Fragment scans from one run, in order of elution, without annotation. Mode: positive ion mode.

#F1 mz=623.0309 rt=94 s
# Strong
623.0342 / 540.0114 / 415.9610 / 391.9867 / 475.9973 / 455.9989 / 292.9127
# Medium
481.8070 / 347.9688 / 541.0184 / 292.1409 / 477.9921 / 232.0550 / 478.9919 / 227.0734 / 478.7858 / 374.1104 / 383.0450 / 521.2905 / 559.0172 / 460.7679 / 538.2006 / 265.1153 / 284.8647 / 415.9897 / 439.8669 / 467.1221 / 505.1104 / 312.0959 / 267.1747 / 309.9573 / 357.1095 / 558.0208 / 428.1224 / 387.1058 / 443.8408

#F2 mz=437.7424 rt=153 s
# Strong
155.0801 / 127.0861 / 380.2303 / 252.1346
# Medium
129.1046 / 127.0588 / 195.1116 / 244.1283 / 186.1205 / 284.1730 / 283.1733 / 312.1778 / 409.2384 / 380.8116 / 360.6996 / 223.1516 / 177.0288 / 157.0943 / 415.2523 / 132.0787 / 136.0660 / 224.1267 / 398.2422 / 410.7398 / 378.1899 / 312.6797 / 313.9462 / 128.0894 / 362.2284 / 360.2460 / 400.7215 / 430.2480 / 242.1437 / 264.1487 / 306.9203 / 337.2657

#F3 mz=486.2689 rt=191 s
# Strong
155.0799 / 127.0862 / 409.2397 / 360.7046 / 252.1297 / 349.1859
# Medium
409.7232 / 380.2263 / 167.1192 / 229.1482 / 228.9406 / 98.0619 / 312.1857 / 128.1028 / 478.2924 / 260.0966 / 356.6890 / 390.1903 / 384.2795 / 351.1989 / 361.7112 / 187.1077 / 361.1632 / 329.1373 / 462.7246 / 240.1000 / 243.1406 / 312.6718 / 228.1262 / 250.9327 / 302.0949 / 313.1856 / 112.0493 / 147.0770 / 244.1279 / 358.8624

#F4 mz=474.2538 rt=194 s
# Strong
127.0863 / 155.0812 / 283.1724 / 112.0531 / 129.1003 / 323.1774 / 390.2394 / 420.2210 / 380.2097 / 136.0590 / 366.7608 / 225.1499 / 284.1860
# Medium
472.3096 / 186.1257 / 337.6890 / 126.0547 / 428.2445 / 427.7567 / 195.1095 / 244.1615 / 172.1407 / 323.6855 / 463.7600 / 464.2781 / 128.0938 / 126.0903 / 130.0994 / 203.0651 / 185.1253 / 263.1737 / 252.1528 / 260.2056 / 429.1664 / 442.7309 / 200.1025

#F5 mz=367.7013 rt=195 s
# Strong
129.1015 / 110.0708 / 130.0820 / 226.1494 / 244.1211 / 275.2078 / 168.1141 / 201.1244 / 139.0853
# Medium
173.1302 / 186.1215 / 215.1357 / 165.0712 / 260.1927 / 130.0487 / 129.0743 / 265.1705 / 147.1149 / 342.2045 / 314.8836 / 212.1065 / 231.0932 / 330.1949 / 228.0601 / 230.1724 / 243.1840 / 120.0802 / 338.1750 / 93.0491 / 114.0615 / 141.0639 / 176.1042 / 203.0753 / 203.0973 / 269.1312 / 357.1510

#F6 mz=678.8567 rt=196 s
# Strong
157.0975 / 185.0928 / 155.0802 / 472.2565 / 244.1313 / 424.2240
# Medium
252.1328 / 423.7263 / 676.3671 / 521.2728 / 604.3743 / 300.1701 / 341.2823 / 461.7460 / 614.3407 / 136.0637 / 413.2090 / 127.0866 / 433.2011 / 542.4476 / 186.0949 / 230.0790 / 413.1605 / 279.1299 / 526.2545 / 363.8164 / 283.1746 / 171.0497 / 676.6773 / 172.0677 / 530.3163 / 139.0877 / 463.2594 / 490.1655 / 272.1563 / 464.2141

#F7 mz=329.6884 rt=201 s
# Strong
129.1019 / 215.1381 / 229.1547 / 268.1401 / 120.0819 / 110.0706 / 240.1438 / 187.1458 / 182.0796 / 269.1396 / 130.0869 / 216.1423 / 121.0830 / 129.0676 / 169.1329 / 183.1524 / 175.1160 / 173.1295
# Medium
223.1642 / 141.1017 / 147.1136 / 244.1638 / 212.1322 / 230.1522 / 234.1411 / 116.0727 / 151.1280 / 181.0698 / 226.1205 / 136.0748 / 203.0477 / 168.0693 / 255.1108 / 258.1424 / 284.1752 / 281.1319

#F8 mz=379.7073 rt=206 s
# Strong
129.1016 / 136.0763 / 147.1127 / 110.0732 / 159.1120 / 120.0787 / 234.1439 / 292.1684 / 235.1420 / 102.0559 / 263.1359 / 321.1745 / 130.0870 / 173.1264 / 187.1412 / 130.1093 / 160.1154 / 235.1060 / 183.1475 / 157.1067
# Medium
185.0921 / 138.0534 / 195.1144 / 223.1070 / 201.1210 / 293.1444 / 309.1569 / 216.1284 / 174.0552 / 296.1301 / 208.1031 / 371.6540 / 257.1604 / 310.1765 / 158.0886 / 254.1582

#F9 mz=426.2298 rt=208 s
# Strong
110.0714 / 215.1385 / 129.1012 / 399.2371 / 381.2246 / 382.2327 / 356.1438 / 354.1686 / 352.2007 / 271.1743 / 396.1484 / 243.1291 / 199.1787 / 354.6634 / 378.1417 / 156.0773 / 197.1298 / 182.0814 / 267.1075 / 133.0580 / 221.1024 / 216.1373 / 162.1004 / 112.0882 / 112.1124 / 169.1347 / 227.1027 / 379.1992
# Medium
120.0794 / 341.2250 / 166.0571 / 185.0590 / 231.0919 / 420.7223 / 165.0558 / 265.1186

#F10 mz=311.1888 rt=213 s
# Strong
110.0721 / 235.1190 / 166.0608 / 162.1027 / 207.1241 / 209.0986 / 304.1764 / 157.1330 / 181.1070 / 136.0755 / 129.1031 / 120.0833 / 130.1065 / 147.1125 / 167.0635 / 287.1529 / 171.1077 / 164.0751 / 256.1682 / 123.0244 / 240.1286 / 163.1094 / 132.1031
# Medium
270.1953 / 288.1500 / 236.1203 / 186.1301 / 109.9092 / 151.0981 / 139.0853 / 258.1350 / 197.1348 / 210.1078 / 233.0828 / 114.0933 / 182.1084

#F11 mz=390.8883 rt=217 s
# Strong
129.1022 / 292.1571 / 247.1399 / 120.0658 / 188.0674 / 229.1554 / 183.1093 / 241.0835 / 159.0881 / 346.1664 / 136.0723 / 233.1313 / 379.1178 / 149.0263 / 194.1058 / 291.1242 / 359.2125 / 337.2652 / 241.1360 / 104.0764 / 206.1254 / 289.1755 / 118.0876 / 230.1421 / 107.0480 / 146.0638
# Medium
193.1183 / 216.1328 / 281.1212 / 320.1934 / 150.0248 / 125.0878 / 144.0878 / 223.1127 / 293.1794 / 320.1365

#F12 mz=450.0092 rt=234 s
# Strong
173.1279 / 120.0825 / 302.1693 / 215.1419 / 392.2262 / 201.1224 / 129.1030 / 216.0987 / 116.0683 / 145.0941 / 159.0737 / 387.1608 / 336.2026 / 185.1659 / 188.0703 / 364.2032 / 240.1351 / 392.7340 / 205.1128 / 217.1337 / 310.1850 / 187.1041 / 136.0775 / 245.1297 / 361.7339 / 229.1517 / 174.1302 / 231.0630 / 244.1632 / 150.0589 / 384.2328 / 132.1027 / 157.0568 / 130.1001 / 241.1434 / 434.2177

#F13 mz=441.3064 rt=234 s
# Strong
215.1381 / 120.0808 / 129.1017
# Medium
216.1437 / 199.1817 / 136.0766 / 229.1517 / 227.1709 / 386.7208 / 104.0562 / 341.2334 / 211.1395 / 137.0773 / 328.2254 / 328.7011 / 205.0976 / 287.1442 / 180.9059 / 423.6715 / 132.1018 / 278.1509 / 181.1279
# Weak
175.1216 / 246.1317 / 216.1837 / 184.1109 / 325.1965 / 343.6808 / 231.1597 / 258.1478 / 324.2026 / 373.2383 / 210.0865 / 213.1257 / 279.1281 / 316.1689

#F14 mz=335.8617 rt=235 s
# Strong
120.0809 / 129.1013 / 147.1138 / 244.1314 / 130.0856 / 227.1019
# Medium
121.0842 / 112.0915 / 182.0648 / 195.1158 / 110.0713 / 197.1653 / 328.1307 / 200.0724 / 127.0890 / 217.0948 / 209.0925 / 242.1834 / 245.0898 / 242.1457 / 234.1240 / 231.1326 / 226.1166 / 240.1268 / 254.1170 / 141.1039 / 233.1588 / 329.2172 / 156.1364 / 201.1205 / 191.0854 / 250.1682 / 136.0780 / 149.0598 / 189.1079 / 316.1231

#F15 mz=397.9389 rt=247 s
# Strong
120.0805 / 207.1106 / 166.0880 / 110.0727
# Medium
252.1351 / 263.1454 / 121.0845 / 111.0584 / 267.1039 / 232.1298 / 331.2179 / 246.1285 / 304.1542 / 187.1038 / 380.1793 / 225.1015 / 291.1888 / 344.1674 / 351.6796 / 368.1784 / 250.1178 / 390.7363 / 371.6653 / 374.1798 / 384.2561 / 389.2014 / 116.0687 / 229.1619 / 371.1684 / 158.0824 / 202.1048 / 167.0872 / 231.1212 / 303.1392 / 313.1610 / 364.1858

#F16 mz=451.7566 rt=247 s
# Strong
173.1278 / 129.1021 / 201.1222 / 174.1318 / 120.0830 / 384.1957 / 215.1347 / 351.6977 / 243.1291 / 202.0858 / 393.1724
# Medium
401.2415 / 254.1611 / 136.0787 / 279.1684 / 230.0721 / 271.1831 / 303.1704 / 166.0871 / 234.1402 / 287.1139 / 223.1010 / 229.1532 / 130.0679 / 365.1864 / 185.0541 / 183.1131 / 184.0681 / 245.1098 / 441.2315 / 446.2481 / 212.0629 / 432.7336 / 352.2241 / 45.9983 / 417.2331

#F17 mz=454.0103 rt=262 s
# Strong
229.1531 / 173.1252 / 120.0826 / 129.1005 / 130.1066 / 226.1171 / 215.1373 / 155.0813 / 187.1045 / 237.1291 / 129.0743
# Medium
110.0723 / 212.1371 / 189.0815 / 402.2157 / 356.2385 / 294.1900 / 159.0937 / 310.2129 / 362.2519 / 136.0763 / 197.1267 / 386.2448 / 99.0941 / 339.2201 / 350.6625 / 199.1759 / 244.1199 / 372.1483 / 243.1578 / 259.1004 / 420.2576 / 184.0746 / 201.1140 / 241.0774 / 395.8889

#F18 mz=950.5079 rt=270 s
# Strong
441.3078 / 442.3080 / 116.0712 / 729.3865 / 231.1726
# Medium
730.4019 / 443.3125 / 876.4502 / 310.2090 / 874.4340 / 441.4152 / 614.3300 / 658.1585 / 229.1602 / 415.2301 / 768.9283 / 572.3316 / 121.0808 / 444.3101 / 600.6089 / 679.3997 / 282.2137 / 573.3256 / 678.3897 / 187.1050 / 201.1196 / 729.7440 / 240.1684 / 442.3805 / 916.2106 / 261.1460 / 275.1685 / 676.2841 / 232.1713 / 454.1524 / 458.2504

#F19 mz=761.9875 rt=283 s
# Strong
184.0710 / 185.0729
# Medium
244.1430 / 479.2345 / 216.1488 / 669.8276 / 530.9988 / 328.1213 / 643.8912 / 136.0753 / 217.0638 / 205.0831 / 187.1448 / 216.0991 / 611.4028 / 229.1423 / 539.2947 / 658.5670 / 199.1849 / 294.1391 / 302.1736 / 487.0120 / 610.9163 / 119.9963 / 200.1427 / 380.1407 / 453.1619 / 456.8553 / 508.2253 / 758.8643 / 186.0733 / 276.1390 / 395.2290 / 482.2856 / 213.1490 / 640.2242

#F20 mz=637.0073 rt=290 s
# Strong
219.1463 / 120.0803 / 247.1435 / 476.2126 / 248.1420 / 159.0766 / 220.1495
# Medium
561.2906 / 477.2215 / 544.2760 / 379.2068 / 612.4741 / 141.1063 / 435.1682 / 259.1579 / 478.7597 / 491.2143 / 237.1244 / 573.2824 / 452.2378 / 479.2078 / 133.1026 / 135.1214 / 442.2279 / 443.8742 / 352.6829 / 106.0507 / 242.1186 / 136.0751 / 525.1509 / 421.2320 / 168.1037 / 382.7027 / 314.1396 / 567.8375 / 587.8094

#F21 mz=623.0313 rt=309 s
# Strong
623.0321 / 539.9996 / 438.2092 / 156.0718 / 120.0795 / 508.5073 / 221.0598 / 260.9339 / 392.1442 / 447.8705 / 166.0841 / 99.9945 / 295.1899 / 409.1536 / 132.1000 / 129.0991 / 212.1429 / 493.2742
# Medium
104.1071 / 136.0701 / 181.0557 / 266.1522 / 371.9566 / 406.2115 / 472.3786 / 295.1387 / 363.2856 / 560.0283 / 175.0689 / 281.0694 / 554.2616 / 121.0852 / 129.0675 / 209.1482 / 507.0828 / 527.2761

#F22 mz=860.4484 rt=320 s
# Strong
494.2599 / 381.1759 / 495.2654 / 267.1341 / 363.1648 / 604.8157 / 382.1826 / 216.0988 / 287.1746
# Medium
372.7240 / 127.0588 / 198.2069 / 341.2162 / 614.3259 / 778.4049 / 397.1757 / 471.5238 / 851.4674 / 228.1335 / 603.5927 / 607.3582 / 670.8558 / 383.1678 / 445.2746 / 731.9285 / 184.0745 / 610.6656 / 245.0601 / 557.7634 / 778.4252 / 606.8203 / 838.4360 / 843.4297 / 120.0790 / 442.7738 / 726.6729

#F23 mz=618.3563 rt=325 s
# Strong
234.1190 / 340.2841 / 429.0487 / 404.7366 / 566.1088 / 253.1134 / 375.2381 / 144.0831 / 183.0029 / 291.1057 / 571.4709 / 536.8736 / 406.1956 / 149.1278 / 390.6735 / 446.8952 / 524.8690 / 245.0896 / 238.1082 / 374.1453 / 422.7760 / 320.2648 / 183.1185 / 310.1080 / 569.3154 / 216.0974 / 450.2339 / 519.1553 / 175.0874 / 227.0975 / 344.3408 / 174.0631 / 194.0256 / 293.9174 / 469.1526 / 120.0811

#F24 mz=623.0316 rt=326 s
# Strong
623.0319 / 129.1013 / 540.0069 / 477.9800 / 174.1497 / 136.0776 / 124.0784 / 180.8232 / 290.0080 / 164.9206 / 185.0876 / 213.0910 / 224.1148 / 120.0777 / 197.1319 / 110.0865 / 481.8361 / 210.1198 / 127.1036 / 249.1179 / 394.9880 / 245.0511 / 441.2360 / 456.2437 / 357.1400 / 487.2227 / 620.8521 / 274.1145 / 325.2720 / 340.2842 / 542.0081 / 222.0335 / 383.2284 / 435.2767 / 485.8940 / 290.9194

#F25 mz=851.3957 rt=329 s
# Strong
437.1911 / 438.1992
# Medium
201.1253 / 132.1091 / 445.2030 / 102.0765 / 125.0723 / 808.0121 / 120.0776 / 227.1070 / 313.1996 / 361.1895 / 382.3024 / 487.1651 / 110.0676 / 166.0831 / 343.1207 / 232.1278 / 277.1505 / 624.0554 / 98.9042 / 440.1913 / 580.8755 / 432.8989 / 287.0869 / 247.1025 / 244.0931 / 276.1388 / 439.1969 / 669.6008 / 454.9322 / 358.1622 / 578.2864 / 159.0866 / 169.1389 / 278.1210

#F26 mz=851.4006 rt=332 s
# Strong
437.1932 / 438.2020
# Medium
302.1434 / 187.1432 / 164.0359 / 348.1769 / 474.2473 / 96.9236 / 113.0215 / 127.0857 / 215.1329 / 505.2852 / 175.0349 / 101.0774 / 568.0435 / 263.1190 / 321.1442 / 103.1215 / 618.2246 / 453.1564 / 129.1060 / 386.1799 / 244.1398 / 412.1551 / 421.2328 / 249.1631 / 294.1459 / 411.2354 / 146.0872 / 184.0667 / 203.0839 / 356.1901 / 436.2038 / 440.9940 / 542.2486 / 166.0842

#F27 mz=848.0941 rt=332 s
# Strong
437.1907 / 438.1924
# Medium
325.2003 / 536.2659 / 136.0776 / 386.7661 / 770.5005 / 181.1013 / 415.2050 / 186.0706 / 365.2778 / 302.1400 / 592.8912 / 365.1448 / 409.1740 / 197.1281 / 342.1974 / 416.2120 / 96.9217 / 204.0965 / 230.1635 / 541.9524 / 432.2914 / 525.4022 / 808.0140 / 279.1566 / 305.1398 / 331.2036 / 705.6127 / 337.1013 / 393.1726 / 715.9526 / 463.7389 / 184.0802 / 369.1672 / 672.4077

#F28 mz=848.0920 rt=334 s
# Strong
437.1915
# Medium
453.1633 / 437.2454 / 311.2293 / 438.1976 / 584.2681 / 212.1054 / 184.0707 / 457.1272 / 253.2843 / 267.1359 / 585.2872 / 439.1921 / 482.9580 / 435.2143 / 147.1149 / 433.2466 / 845.5093 / 411.1588 / 845.1048 / 705.0266 / 487.0338 / 663.6116 / 419.7445 / 515.7774 / 409.1699 / 827.7083 / 415.2067 / 427.2102 / 807.9767 / 394.4626 / 798.9438 / 478.2079 / 808.0197 / 368.9113 / 538.8699

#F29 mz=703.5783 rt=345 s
# Strong
184.0719
# Medium
185.0736 / 119.0828 / 438.2024 / 437.1914 / 537.2702 / 339.2845 / 143.1137 / 249.0942 / 607.1832 / 129.1028 / 342.1644 / 199.1850 / 457.2805 / 296.1713 / 325.0750 / 385.1767 / 482.6569 / 572.9550 / 240.1280 / 127.0588 / 215.1376 / 253.0124 / 262.1205 / 446.2864 / 184.1045 / 102.1148 / 202.0852 / 110.0690 / 273.1511 / 411.2235 / 514.7354 / 560.3630 / 355.2904 / 173.1229 / 419.2725

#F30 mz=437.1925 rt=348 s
# Strong
437.1922
# Medium
289.2330 / 303.1158 / 355.1308 / 373.1307 / 152.0378 / 190.1354 / 351.6758 / 159.0836 / 240.9231 / 129.1026 / 261.0817 / 223.0891 / 276.9388 / 409.1496 / 130.0722 / 253.1038 / 168.0625 / 183.1158 / 341.2417 / 197.1029 / 239.1136 / 302.1259 / 319.2693 / 231.1220 / 146.9767 / 136.0706 / 270.1006 / 275.1256 / 111.0793 / 131.0056 / 331.2939 / 155.0057 / 267.0578 / 321.1315 / 102.0564

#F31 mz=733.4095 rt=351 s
# Strong
184.0730 / 422.2459 / 421.2346
# Medium
589.5553 / 184.0449 / 340.2860 / 319.1826 / 437.1915 / 274.1141 / 335.2347 / 458.1898 / 161.1335 / 230.1089 / 185.0789 / 372.2094 / 383.2628 / 472.2401 / 379.7024 / 437.2690 / 628.7617 / 674.8111 / 207.0804 / 317.2088 / 417.2187 / 339.2701 / 369.2126 / 508.8522 / 731.5298 / 171.1119 / 265.1606 / 397.0920 / 428.2416 / 512.6710 / 249.1502 / 136.0728 / 286.3058

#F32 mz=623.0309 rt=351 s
# Strong
120.0810 / 361.2653 / 623.0339 / 540.0043 / 541.0173 / 239.1244 / 437.1990 / 415.9673 / 307.2229 / 107.0870 / 301.1383 / 289.1315 / 379.0674 / 502.2773 / 296.2324 / 324.1646 / 513.7743 / 244.0929 / 99.0446 / 436.0270 / 171.1093 / 251.1404 / 261.0456 / 105.0724 / 136.0741 / 285.0425 / 577.3782 / 288.9490 / 177.1635 / 173.1279 / 240.9477 / 566.2313 / 393.9648 / 559.3038 / 573.1490 / 198.1227

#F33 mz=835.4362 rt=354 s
# Strong
421.2323 / 437.1942 / 438.1945 / 422.2333
# Medium
577.5214 / 421.7179 / 439.1990 / 421.3057 / 144.1236 / 219.1370 / 229.1572 / 422.1303 / 627.8853 / 412.2194 / 173.1228 / 420.1884 / 423.2505 / 279.1166 / 832.7036 / 186.0705 / 249.1253 / 401.2228 / 600.1445 / 295.1661 / 532.2728 / 203.1008 / 424.6705 / 424.7852 / 485.5038 / 517.2321 / 708.1652 / 372.6931 / 387.1882 / 453.1610 / 707.6151 / 431.1430

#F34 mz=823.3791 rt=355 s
# Strong
437.1939 / 438.1953 / 184.0772
# Medium
421.2263 / 215.7952 / 231.1687 / 218.1553 / 409.2904 / 199.1371 / 417.2190 / 155.1221 / 201.1084 / 167.0282 / 745.4678 / 445.2115 / 136.0752 / 453.1786 / 207.0949 / 258.2692 / 621.3570 / 176.9969 / 422.2414 / 625.7899 / 101.0169 / 410.1771 / 409.1873 / 423.4424 / 521.3135 / 408.1932 / 437.0034 / 409.2205 / 407.2780 / 429.2051 / 155.0083 / 193.0991 / 243.1313

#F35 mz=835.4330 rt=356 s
# Strong
437.1917 / 421.2328 / 438.1950 / 203.1008
# Medium
184.0735 / 422.2315 / 399.2502 / 475.7158 / 187.1431 / 217.0673 / 643.0689 / 419.1756 / 648.5906 / 279.1930 / 205.1001 / 760.5999 / 171.1123 / 440.8683 / 551.3219 / 439.1955 / 204.1119 / 456.7743 / 620.0891 / 739.0975 / 628.1094
# Weak
577.5233 / 717.6500 / 741.2133 / 741.6138 / 306.9445 / 524.2725 / 619.3369 / 419.2930 / 453.1710 / 504.3113 / 504.3470

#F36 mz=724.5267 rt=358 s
# Strong
437.1917 / 361.2697 / 364.2587 / 184.0711 / 337.2767 / 438.1915 / 120.0790
# Medium
136.0752 / 110.0739 / 111.0794 / 204.1873 / 261.2874 / 506.1612 / 269.1247 / 315.9958 / 392.2940 / 474.2644 / 364.3322 / 109.1021 / 110.1010 / 133.0871 / 261.1428 / 339.2888 / 416.2127 / 287.2352 / 355.2339 / 421.3058 / 551.1493 / 577.3358 / 93.0702 / 494.2904 / 113.0617 / 213.1605 / 321.1370 / 359.2203 / 439.2129

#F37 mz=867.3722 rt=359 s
# Strong
453.1679 / 454.1707
# Medium
455.1708
# Weak
456.1750 / 604.5448 / 437.1879 / 104.1111 / 606.5713 / 605.5604 / 453.2337 / 168.0654 / 121.0788 / 356.1566 / 504.3432 / 608.5460 / 281.1498 / 231.1116 / 439.2884 / 575.1414 / 475.1312 / 772.3564 / 415.2242 / 603.5322 / 376.8846 / 143.1161 / 163.1513 / 119.0900 / 372.1335 / 455.3748 / 256.1971 / 324.6523 / 456.8727 / 556.2017 / 121.0635 / 437.0164 / 706.0886

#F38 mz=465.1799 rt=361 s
# Strong
331.1286 / 175.0154 / 369.1799 / 433.1519 / 332.1284 / 275.0648 / 377.0956 / 321.0273 / 117.0096 / 387.1911 / 184.0725 / 181.0234 / 227.0464
# Medium
435.1596 / 313.1214 / 97.0118 / 388.1897 / 314.1246 / 199.1121 / 233.0757 / 392.3810 / 197.1255 / 252.2731 / 249.1099 / 447.1650 / 109.1016 / 161.0405 / 197.0892 / 251.1819 / 337.2001 / 427.1900 / 339.0278 / 124.9991 / 189.1584 / 239.0419 / 215.1752

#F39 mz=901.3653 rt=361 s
# Strong
487.1633
# Medium
488.1653 / 437.1887 / 229.1533 / 489.1616 / 438.1855
# Weak
487.2556 / 138.0535 / 284.1979 / 341.3156 / 577.1119 / 475.2698 / 440.3222 / 136.0777 / 284.1577 / 184.0722 / 603.2856 / 799.4503 / 547.2878 / 711.4443 / 183.1510 / 147.1078 / 466.1868 / 467.9783 / 527.2723 / 781.3931 / 463.3497 / 717.3953 / 899.6323 / 225.1070 / 277.1509 / 399.1911 / 242.1600 / 341.2128 / 357.1777 / 513.2618

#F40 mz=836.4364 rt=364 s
# Strong
421.2320 / 437.1934 / 422.2351 / 184.0702 / 423.2427
# Medium
577.5132 / 438.1920 / 236.2529 / 377.9809 / 228.1352 / 274.0880 / 259.1101 / 129.1037 / 204.1105 / 799.2639 / 780.8422 / 361.2690 / 422.3141 / 201.1591 / 288.1894 / 203.0997 / 306.1196 / 421.2915 / 553.3121 / 578.5065 / 585.4169 / 833.4026 / 215.1293 / 567.3297 / 670.2698 / 736.3234 / 268.1049 / 419.2192 / 264.0258 / 338.1129 / 419.1744

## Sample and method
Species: Homo sapiens
MS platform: maXis
Study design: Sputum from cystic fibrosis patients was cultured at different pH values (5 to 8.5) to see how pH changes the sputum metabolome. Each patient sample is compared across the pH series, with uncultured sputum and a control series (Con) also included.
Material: cystic fibrosis sputum
Clinical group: cystic fibrosis
Treatment: uncultured sputum
Project: WinCF pH Experiment Dec 2015
Tags: Cystic Fibrosis
